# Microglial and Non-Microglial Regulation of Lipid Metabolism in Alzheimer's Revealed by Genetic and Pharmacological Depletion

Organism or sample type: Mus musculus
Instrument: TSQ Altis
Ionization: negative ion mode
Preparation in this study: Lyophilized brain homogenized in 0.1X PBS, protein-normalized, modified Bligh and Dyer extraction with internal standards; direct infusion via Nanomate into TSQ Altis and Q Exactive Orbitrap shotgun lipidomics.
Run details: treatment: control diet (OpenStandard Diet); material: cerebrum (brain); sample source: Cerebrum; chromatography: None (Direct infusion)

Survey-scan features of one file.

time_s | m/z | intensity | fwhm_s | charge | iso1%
3 | 941.2 | 5.2e4 | 4 | - | -
4 | 673.0 | 7.7e4 | 6 | - | -
4 | 671.8 | 7.2e4 | 7 | - | -
4 | 732.9 | 6.9e4 | 22 | - | -
4 | 887.9 | 5.3e4 | 5 | - | -
5 | 769.1 | 8.1e4 | 8 | - | -
5 | 688.5 | 8.0e4 | 27 | - | -
5 | 870.4 | 6.2e4 | 4 | - | -
5 | 994.9 | 4.3e4 | 8 | - | -
6 | 600.9 | 1.2e5 | 7 | - | -
6 | 679.4 | 1.1e5 | 25 | - | -
6 | 616.1 | 8.8e4 | 4 | - | -
6 | 643.9 | 6.7e4 | 12 | - | -
6 | 787.0 | 6.7e4 | 7 | - | -
6 | 899.3 | 5.5e4 | 33 | - | -
6 | 807.4 | 5.4e4 | 5 | - | -
6 | 820.4 | 7.3e4 | 8 | - | -
6 | 773.0 | 7.2e4 | 7 | - | -
6 | 697.4 | 6.2e4 | 6 | - | -
6 | 997.6 | 5.7e4 | 7 | - | -
6 | 976.9 | 5.1e4 | 26 | - | -
7 | 686.7 | 1.1e5 | 5 | - | -
7 | 605.1 | 8.3e4 | 18 | - | -
7 | 772.2 | 7.8e4 | 6 | - | -
7 | 725.0 | 7.4e4 | 9 | - | -
7 | 677.9 | 7.1e4 | 6 | - | -
7 | 986.2 | 6.9e4 | 6 | 1 | 92
7 | 869.9 | 5.8e4 | 8 | - | -
7 | 733.5 | 5.5e4 | 12 | - | -
7 | 958.7 | 5.5e4 | 11 | - | -
7 | 936.7 | 5.3e4 | 5 | - | -
8 | 605.7 | 8.2e4 | 9 | - | -
8 | 684.9 | 8.1e4 | 6 | - | -
8 | 673.5 | 7.9e4 | 12 | - | -
8 | 859.9 | 7.2e4 | 8 | - | -
8 | 653.6 | 7.1e4 | 9 | - | -
8 | 819.0 | 6.9e4 | 4 | - | -
8 | 912.5 | 6.5e4 | 13 | - | -
8 | 707.5 | 6.5e4 | 6 | - | -
8 | 882.6 | 6.4e4 | 13 | - | -
